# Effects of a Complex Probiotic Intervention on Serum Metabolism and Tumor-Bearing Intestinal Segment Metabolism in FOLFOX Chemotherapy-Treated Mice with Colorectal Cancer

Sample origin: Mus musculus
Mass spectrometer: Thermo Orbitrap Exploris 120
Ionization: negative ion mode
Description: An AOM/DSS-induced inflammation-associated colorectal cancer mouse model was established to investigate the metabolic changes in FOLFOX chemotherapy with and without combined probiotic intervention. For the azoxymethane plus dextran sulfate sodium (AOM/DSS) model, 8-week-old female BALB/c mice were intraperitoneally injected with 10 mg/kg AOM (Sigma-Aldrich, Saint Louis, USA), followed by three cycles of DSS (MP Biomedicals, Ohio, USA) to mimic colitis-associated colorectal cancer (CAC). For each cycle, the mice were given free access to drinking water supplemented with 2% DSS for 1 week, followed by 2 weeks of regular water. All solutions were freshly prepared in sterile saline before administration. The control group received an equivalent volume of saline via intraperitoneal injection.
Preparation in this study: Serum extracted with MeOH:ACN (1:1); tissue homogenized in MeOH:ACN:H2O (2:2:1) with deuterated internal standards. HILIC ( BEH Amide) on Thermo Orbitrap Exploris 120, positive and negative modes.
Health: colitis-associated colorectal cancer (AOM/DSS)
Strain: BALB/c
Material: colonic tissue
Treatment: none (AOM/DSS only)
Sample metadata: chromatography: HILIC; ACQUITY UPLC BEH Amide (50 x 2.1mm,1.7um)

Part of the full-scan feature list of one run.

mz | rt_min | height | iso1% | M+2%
122.969 | 0.72 | 1.8e5 | - | -
465.302 | 0.72 | 1.7e5 | - | -
356.170 | 0.72 | 1.6e5 | - | -
947.598 | 0.72 | 1.5e5 | - | -
806.534 | 0.72 | 1.2e5 | - | -
357.263 | 0.72 | 1.2e5 | - | -
255.045 | 0.72 | 1.1e5 | - | -
430.206 | 0.72 | 1.1e5 | - | -
481.281 | 0.72 | 1.1e5 | - | -
74.024 | 0.72 | 1.1e5 | - | -
287.221 | 0.72 | 1.0e5 | - | -
294.045 | 0.72 | 9.1e4 | - | -
116.035 | 0.72 | 9.0e4 | - | -
378.236 | 0.72 | 8.8e4 | - | -
225.112 | 0.73 | 6.1e5 | - | -
162.040 | 0.73 | 1.4e5 | - | -
142.982 | 0.73 | 8.9e4 | - | -
228.008 | 0.74 | 6.1e5 | - | -
250.056 | 0.74 | 3.0e5 | - | -
304.102 | 0.74 | 1.9e5 | - | -
97.004 | 0.74 | 1.6e5 | - | -
239.128 | 0.74 | 1.4e5 | - | -
895.542 | 0.74 | 1.4e5 | - | -
511.302 | 0.75 | 1.0e6 | 25 | -
147.029 | 0.75 | 9.7e5 | - | -
428.085 | 0.75 | 5.4e5 | - | -
261.024 | 0.75 | 4.9e5 | - | -
91.055 | 0.75 | 4.3e5 | - | -
135.045 | 0.75 | 3.0e5 | - | -
433.218 | 0.75 | 2.0e5 | - | -
340.079 | 0.75 | 1.9e5 | - | -
140.009 | 0.75 | 1.5e5 | - | -
286.092 | 0.75 | 1.5e5 | - | -
90.018 | 0.75 | 1.3e5 | - | -
355.248 | 0.75 | 1.3e5 | - | -
156.001 | 0.75 | 1.0e5 | - | -
392.118 | 0.75 | 9.6e4 | - | -
172.024 | 0.75 | 9.4e4 | - | -
293.050 | 0.75 | 9.1e4 | - | -
279.080 | 0.76 | 8.9e5 | 17 | -
111.008 | 0.76 | 7.8e5 | - | -
279.035 | 0.76 | 7.2e5 | - | -
170.996 | 0.76 | 6.5e5 | - | -
364.050 | 0.76 | 6.3e5 | - | -
381.077 | 0.76 | 6.0e5 | 15 | -
169.011 | 0.76 | 4.4e5 | - | -
249.062 | 0.76 | 4.2e5 | - | -
160.024 | 0.76 | 2.1e5 | - | -
210.982 | 0.76 | 2.0e5 | - | -
314.017 | 0.76 | 1.8e5 | - | -
187.959 | 0.76 | 1.6e5 | - | -
127.001 | 0.76 | 1.6e5 | - | -
897.558 | 0.76 | 1.3e5 | - | -
297.152 | 0.76 | 1.2e5 | - | -
197.006 | 0.76 | 1.2e5 | - | -
342.075 | 0.76 | 1.1e5 | - | -
326.186 | 0.76 | 1.1e5 | - | -
905.534 | 0.76 | 9.0e4 | - | -
401.209 | 0.76 | 9.0e4 | - | -
471.106 | 0.76 | 8.8e4 | - | -
297.073 | 0.77 | 4.3e5 | - | -
223.020 | 0.77 | 1.9e5 | - | -
363.250 | 0.77 | 1.5e5 | - | -
164.035 | 0.77 | 1.3e5 | - | -
244.997 | 0.77 | 1.3e5 | - | -
296.991 | 0.77 | 1.2e5 | - | -
93.973 | 0.77 | 1.1e5 | - | -
229.019 | 0.77 | 9.7e4 | - | -
316.005 | 0.77 | 8.8e4 | - | -
76.970 | 0.77 | 8.6e4 | - | -
222.963 | 0.79 | 6.9e5 | - | -
211.133 | 0.79 | 3.2e5 | - | -
171.986 | 0.79 | 2.7e5 | - | -
330.012 | 0.79 | 1.8e5 | - | -
382.062 | 0.79 | 1.3e5 | - | -
138.986 | 0.79 | 1.1e5 | - | -
288.011 | 0.79 | 1.0e5 | - | -
183.015 | 0.80 | 1.0e6 | - | -
205.028 | 0.80 | 4.7e5 | - | -
238.937 | 0.80 | 3.3e5 | - | -
80.965 | 0.80 | 3.3e5 | - | -
219.989 | 0.80 | 2.6e5 | - | -
272.038 | 0.80 | 2.1e5 | - | -
347.024 | 0.80 | 1.9e5 | - | -
513.201 | 0.80 | 1.9e5 | - | -
83.013 | 0.80 | 1.5e5 | - | -
283.950 | 0.80 | 1.5e5 | - | -
191.013 | 0.80 | 1.3e5 | - | -
136.991 | 0.80 | 1.2e5 | - | -
327.996 | 0.80 | 1.1e5 | - | -
247.984 | 0.80 | 1.1e5 | - | -
96.960 | 0.80 | 1.0e5 | - | -
497.287 | 0.81 | 1.2e6 | - | -
315.001 | 0.81 | 4.8e5 | - | -
298.961 | 0.81 | 2.7e5 | - | -
537.287 | 0.81 | 2.1e5 | - | -
314.935 | 0.81 | 1.7e5 | - | -
385.235 | 0.81 | 1.6e5 | - | -
622.265 | 0.81 | 1.1e5 | - | -
400.072 | 0.81 | 1.1e5 | - | -
299.924 | 0.81 | 1.1e5 | - | -
275.012 | 0.81 | 9.7e4 | - | -
365.035 | 0.81 | 9.3e4 | - | -
311.139 | 0.82 | 2.2e5 | - | -
291.017 | 0.82 | 2.2e5 | - | -
393.227 | 0.83 | 3.3e5 | - | -
290.944 | 0.83 | 2.2e5 | - | -
361.234 | 0.83 | 1.6e5 | - | -
456.222 | 0.83 | 1.6e5 | - | -
222.026 | 0.83 | 1.5e5 | - | -
376.305 | 0.83 | 1.4e5 | - | -
375.183 | 0.83 | 1.3e5 | - | -
288.928 | 0.83 | 1.1e5 | - | -
339.198 | 0.83 | 9.4e4 | - | -
465.284 | 0.84 | 6.5e5 | 29 | -
468.258 | 0.84 | 2.6e5 | 47 | -
331.053 | 0.84 | 1.7e5 | - | -
358.006 | 0.84 | 1.5e5 | - | -
675.297 | 0.84 | 1.4e5 | - | -
193.025 | 0.84 | 1.1e5 | - | -
377.209 | 0.84 | 9.8e4 | - | -
571.265 | 0.84 | 9.8e4 | - | -
617.271 | 0.84 | 9.7e4 | - | -
122.024 | 0.84 | 8.7e4 | - | -
379.224 | 0.84 | 8.4e4 | - | -
581.250 | 0.84 | 8.3e4 | - | -
165.005 | 0.85 | 8.5e5 | - | -
282.008 | 0.85 | 7.4e5 | - | -
405.263 | 0.85 | 5.0e5 | 23 | -
297.982 | 0.85 | 3.4e5 | - | -
143.071 | 0.85 | 3.2e5 | - | -
154.025 | 0.85 | 3.1e5 | - | -
198.028 | 0.85 | 2.1e5 | - | -
382.959 | 0.85 | 2.0e5 | - | -
366.985 | 0.85 | 1.6e5 | - | -
584.222 | 0.85 | 1.6e5 | - | -
186.987 | 0.85 | 1.5e5 | - | -
181.011 | 0.85 | 1.5e5 | - | -
501.252 | 0.85 | 1.3e5 | - | -
235.104 | 0.85 | 1.3e5 | - | -
286.041 | 0.85 | 1.2e5 | - | -
398.933 | 0.85 | 1.1e5 | - | -
100.012 | 0.85 | 1.0e5 | - | -
195.087 | 0.85 | 9.7e4 | - | -
467.937 | 0.85 | 9.3e4 | - | -
430.206 | 0.85 | 8.6e4 | - | -
173.118 | 0.86 | 1.1e6 | 10 | -
568.249 | 0.86 | 2.2e5 | - | -
265.056 | 0.86 | 1.3e5 | - | -
145.086 | 0.86 | 1.3e5 | - | -
302.048 | 0.86 | 1.2e5 | - | -
182.031 | 0.86 | 1.0e5 | - | -
251.005 | 0.86 | 9.2e4 | - | -
567.298 | 0.88 | 7.5e5 | 34 | -
565.275 | 0.88 | 1.9e5 | - | -
337.235 | 0.88 | 1.4e5 | - | -
139.026 | 0.88 | 1.2e5 | - | -
152.082 | 0.89 | 1.4e5 | - | -
228.160 | 0.89 | 1.3e5 | - | -
271.074 | 0.89 | 1.1e5 | - | -
196.985 | 0.89 | 1.0e5 | - | -
117.055 | 0.90 | 9.7e5 | - | -
257.077 | 0.90 | 9.4e5 | 11 | -
320.072 | 0.90 | 5.0e5 | - | -
255.011 | 0.90 | 1.6e5 | - | -
282.028 | 0.90 | 9.6e4 | - | -
293.052 | 0.90 | 8.9e4 | - | -
512.267 | 0.91 | 1.7e5 | - | -
118.041 | 0.91 | 1.2e5 | - | -
317.098 | 0.91 | 1.1e5 | - | -
114.934 | 0.91 | 1.1e5 | - | -
188.020 | 0.91 | 8.9e4 | - | -
101.980 | 0.92 | 1.9e5 | - | -
161.913 | 0.92 | 1.8e5 | - | -
158.988 | 0.92 | 1.8e5 | - | -
381.263 | 0.92 | 1.1e5 | - | -
249.025 | 0.92 | 9.1e4 | - | -
143.991 | 0.93 | 6.9e5 | - | -
324.073 | 0.93 | 2.2e5 | - | -
227.092 | 0.93 | 1.5e5 | - | -
199.022 | 0.93 | 1.4e5 | - | -
237.061 | 0.93 | 1.4e5 | - | -
471.241 | 0.93 | 1.2e5 | - | -
179.988 | 0.93 | 1.1e5 | - | -
337.122 | 0.93 | 1.1e5 | - | -
481.280 | 0.93 | 1.0e5 | - | -
232.924 | 0.93 | 8.3e4 | - | -
144.030 | 0.94 | 4.9e5 | - | -
203.022 | 0.94 | 2.1e5 | - | -
245.894 | 0.94 | 1.8e5 | - | -
323.072 | 0.94 | 1.5e5 | - | -
201.996 | 0.94 | 1.4e5 | - | -
281.088 | 0.94 | 1.1e5 | - | -
368.082 | 0.94 | 9.3e4 | - | -
259.042 | 0.94 | 8.5e4 | - | -
177.040 | 0.96 | 1.2e6 | 7 | 14
159.029 | 0.96 | 9.0e5 | - | -
207.952 | 0.96 | 4.1e5 | - | -
240.035 | 0.96 | 3.7e5 | - | -
159.965 | 0.96 | 2.4e5 | - | -
236.991 | 0.96 | 2.3e5 | - | -
223.926 | 0.96 | 1.9e5 | - | -
534.796 | 0.96 | 1.3e5 | - | -
332.894 | 0.96 | 1.1e5 | - | -
97.029 | 0.96 | 9.4e4 | - | -
100.004 | 0.97 | 5.7e5 | - | -
142.020 | 0.97 | 3.0e5 | - | -
219.977 | 0.97 | 2.3e5 | - | -
203.999 | 0.97 | 1.3e5 | - | -
222.952 | 0.97 | 1.2e5 | - | -
164.937 | 0.97 | 9.4e4 | - | -
236.104 | 0.97 | 8.9e4 | - | -
244.896 | 0.98 | 2.9e5 | - | -
181.050 | 0.98 | 1.1e5 | - | -
234.975 | 0.98 | 9.8e4 | - | -
293.062 | 0.98 | 9.7e4 | - | -
265.067 | 0.99 | 8.8e5 | - | -
262.092 | 0.99 | 2.9e5 | - | -
225.926 | 0.99 | 2.4e5 | - | -
583.307 | 0.99 | 2.0e5 | - | -
174.991 | 0.99 | 1.0e5 | - | -
518.822 | 0.99 | 1.0e5 | - | -
501.281 | 0.99 | 9.3e4 | - | -
356.170 | 0.99 | 8.8e4 | - | -
430.207 | 0.99 | 8.1e4 | - | -
569.331 | 1.00 | 1.1e6 | 32 | 7
476.261 | 1.00 | 9.5e5 | - | -
113.024 | 1.00 | 5.5e5 | - | -
243.898 | 1.00 | 3.8e5 | - | -
582.327 | 1.00 | 3.5e5 | 26 | -
565.303 | 1.00 | 2.4e5 | 37 | -
594.363 | 1.00 | 2.0e5 | - | -
417.871 | 1.00 | 1.6e5 | - | -
328.033 | 1.00 | 1.0e5 | - | -
112.040 | 1.00 | 1.0e5 | - | -
561.237 | 1.00 | 1.0e5 | - | -
533.295 | 1.00 | 9.7e4 | - | -
171.040 | 1.00 | 9.4e4 | - | -
105.019 | 1.00 | 8.1e4 | - | -
162.939 | 1.01 | 1.2e6 | - | -
489.260 | 1.01 | 9.2e5 | 29 | 8
492.235 | 1.01 | 9.1e5 | 29 | -
451.305 | 1.01 | 7.4e5 | 28 | -
195.065 | 1.01 | 6.2e5 | 14 | -
783.575 | 1.01 | 4.2e5 | 56 | -
413.266 | 1.01 | 3.1e5 | 29 | -
433.845 | 1.01 | 2.5e5 | - | -
577.212 | 1.01 | 2.3e5 | - | -
231.943 | 1.01 | 1.9e5 | - | -
571.263 | 1.01 | 1.9e5 | - | -
555.291 | 1.01 | 1.8e5 | - | -
468.220 | 1.01 | 1.8e5 | - | -
805.559 | 1.01 | 1.6e5 | 51 | -
449.819 | 1.01 | 1.6e5 | - | -
479.299 | 1.01 | 1.5e5 | - | -
587.282 | 1.01 | 1.3e5 | - | -
574.238 | 1.01 | 1.1e5 | - | -
429.240 | 1.01 | 1.1e5 | - | -
603.252 | 1.01 | 9.6e4 | - | -
348.868 | 1.01 | 9.3e4 | - | -
233.154 | 1.01 | 8.6e4 | - | -
558.263 | 1.01 | 8.3e4 | - | -
587.237 | 1.01 | 8.1e4 | - | -
432.222 | 1.02 | 5.4e5 | 23 | -
366.133 | 1.02 | 3.6e5 | - | -
465.245 | 1.02 | 2.5e5 | - | -
117.928 | 1.02 | 2.5e5 | - | -
235.973 | 1.02 | 2.4e5 | - | -
475.266 | 1.02 | 2.4e5 | - | -
491.240 | 1.02 | 2.2e5 | - | -
514.323 | 1.02 | 1.8e5 | - | -
481.219 | 1.02 | 1.7e5 | - | -
484.194 | 1.02 | 1.4e5 | - | -
206.974 | 1.02 | 1.4e5 | - | -
775.537 | 1.02 | 1.2e5 | - | -
411.235 | 1.02 | 1.0e5 | - | -
111.031 | 1.02 | 1.0e5 | - | -
145.050 | 1.02 | 9.7e4 | - | -
593.186 | 1.02 | 9.7e4 | - | -
529.318 | 1.02 | 9.5e4 | - | -
511.243 | 1.02 | 9.4e4 | - | -
561.290 | 1.02 | 9.1e4 | - | -
248.079 | 1.02 | 8.3e4 | - | -
479.230 | 1.04 | 1.1e5 | - | -
165.055 | 1.05 | 9.3e5 | - | -
541.336 | 1.05 | 4.6e5 | 33 | -
131.034 | 1.05 | 4.0e5 | - | -
209.045 | 1.05 | 2.5e5 | - | -
247.917 | 1.05 | 8.1e4 | - | -
449.242 | 1.06 | 8.0e5 | 25 | 26
209.066 | 1.06 | 5.3e5 | - | -
550.193 | 1.06 | 2.4e5 | - | -
135.920 | 1.07 | 9.9e5 | - | -
184.986 | 1.07 | 6.4e5 | - | -
116.972 | 1.07 | 6.3e5 | - | -
465.216 | 1.07 | 5.2e5 | 27 | 38
137.917 | 1.07 | 3.5e5 | - | -
238.048 | 1.07 | 3.3e5 | - | -
523.174 | 1.07 | 2.9e5 | - | -
132.946 | 1.07 | 2.2e5 | - | -
118.969 | 1.07 | 2.2e5 | - | -
186.983 | 1.07 | 2.1e5 | - | -
176.980 | 1.07 | 1.8e5 | - | -
441.201 | 1.07 | 1.7e5 | - | -
198.907 | 1.07 | 1.7e5 | - | -
357.996 | 1.07 | 1.7e5 | - | -
160.935 | 1.07 | 1.6e5 | - | -
192.958 | 1.07 | 1.5e5 | - | -
528.212 | 1.07 | 1.5e5 | - | -
457.175 | 1.07 | 1.3e5 | - | -
240.045 | 1.07 | 1.2e5 | - | -
385.016 | 1.07 | 1.0e5 | - | -
194.056 | 1.07 | 1.0e5 | - | -
85.999 | 1.07 | 9.0e4 | - | -
241.011 | 1.08 | 9.9e5 | 10 | 29
134.047 | 1.08 | 9.0e5 | - | -
121.944 | 1.08 | 9.0e5 | - | -
369.227 | 1.08 | 8.5e5 | 27 | -
446.238 | 1.08 | 7.7e5 | 22 | -
501.193 | 1.08 | 7.3e5 | 27 | 77
303.137 | 1.08 | 7.1e5 | - | -
154.036 | 1.08 | 6.2e5 | - | -
392.227 | 1.08 | 5.0e5 | - | -
138.970 | 1.08 | 3.9e5 | - | -
224.067 | 1.08 | 3.6e5 | - | -
340.079 | 1.08 | 3.4e5 | - | -
197.042 | 1.08 | 3.1e5 | - | -
565.281 | 1.08 | 3.0e5 | 34 | -
223.996 | 1.08 | 2.9e5 | - | -
168.857 | 1.08 | 2.8e5 | - | -
485.219 | 1.08 | 2.8e5 | - | -
180.016 | 1.08 | 2.8e5 | - | -
170.023 | 1.08 | 2.6e5 | - | -
409.090 | 1.08 | 2.3e5 | - | -
407.200 | 1.08 | 2.2e5 | - | -
387.191 | 1.08 | 2.0e5 | - | -
845.563 | 1.08 | 2.0e5 | 74 | -
339.113 | 1.08 | 1.9e5 | - | -
487.217 | 1.08 | 1.8e5 | - | -
195.944 | 1.08 | 1.8e5 | - | -
212.040 | 1.08 | 1.8e5 | - | -
211.108 | 1.08 | 1.7e5 | - | -
214.020 | 1.08 | 1.7e5 | - | -
248.034 | 1.08 | 1.6e5 | - | -
261.054 | 1.08 | 1.6e5 | - | -
130.957 | 1.08 | 1.5e5 | - | -
276.028 | 1.08 | 1.5e5 | - | -
258.054 | 1.08 | 1.4e5 | - | -
485.090 | 1.08 | 1.2e5 | - | -
198.017 | 1.08 | 1.2e5 | - | -
331.248 | 1.08 | 1.2e5 | - | -
199.001 | 1.08 | 1.2e5 | - | -
210.999 | 1.08 | 1.1e5 | - | -
206.020 | 1.08 | 1.1e5 | - | -
266.043 | 1.08 | 1.1e5 | - | -
173.004 | 1.08 | 1.0e5 | - | -
166.062 | 1.08 | 9.2e4 | - | -
155.865 | 1.08 | 8.8e4 | - | -
597.302 | 1.09 | 7.9e5 | 32 | -
165.837 | 1.09 | 4.5e5 | - | -
171.888 | 1.09 | 3.3e5 | - | -
152.883 | 1.09 | 2.7e5 | - | -
166.860 | 1.09 | 2.6e5 | - | -
150.886 | 1.09 | 2.6e5 | - | -
96.969 | 1.09 | 2.5e5 | - | -
820.558 | 1.09 | 2.4e5 | - | -
321.094 | 1.09 | 2.4e5 | - | -
236.092 | 1.09 | 2.2e5 | - | -
373.053 | 1.09 | 2.0e5 | - | -
182.834 | 1.09 | 2.0e5 | - | -
173.885 | 1.09 | 1.8e5 | - | -
261.018 | 1.09 | 1.8e5 | - | -
126.987 | 1.09 | 1.6e5 | - | -
425.245 | 1.09 | 1.5e5 | - | -
406.207 | 1.09 | 1.4e5 | - | -
153.868 | 1.09 | 1.4e5 | - | -
768.528 | 1.09 | 1.4e5 | - | -
822.566 | 1.09 | 1.3e5 | - | -
342.076 | 1.09 | 1.3e5 | - | -
796.544 | 1.09 | 1.2e5 | - | -
167.834 | 1.09 | 1.1e5 | - | -
161.035 | 1.09 | 9.8e4 | - | -
178.978 | 1.09 | 8.2e4 | - | -
367.044 | 1.10 | 1.0e6 | - | -
112.895 | 1.10 | 4.9e5 | - | -
369.060 | 1.10 | 4.3e5 | - | -
792.528 | 1.10 | 3.8e5 | 50 | -
146.866 | 1.10 | 3.2e5 | - | -
303.081 | 1.10 | 1.6e5 | - | -
148.863 | 1.10 | 1.3e5 | - | -
842.542 | 1.10 | 1.1e5 | - | -
144.869 | 1.12 | 3.2e5 | - | -
465.098 | 1.12 | 2.2e5 | - | -
152.035 | 1.12 | 2.2e5 | - | -
281.008 | 1.12 | 2.0e5 | - | -
158.938 | 1.12 | 1.3e5 | - | -
208.028 | 1.12 | 9.3e4 | - | -
257.067 | 1.12 | 9.1e4 | - | -
200.056 | 1.13 | 8.8e5 | - | -
281.014 | 1.13 | 3.6e5 | - | -
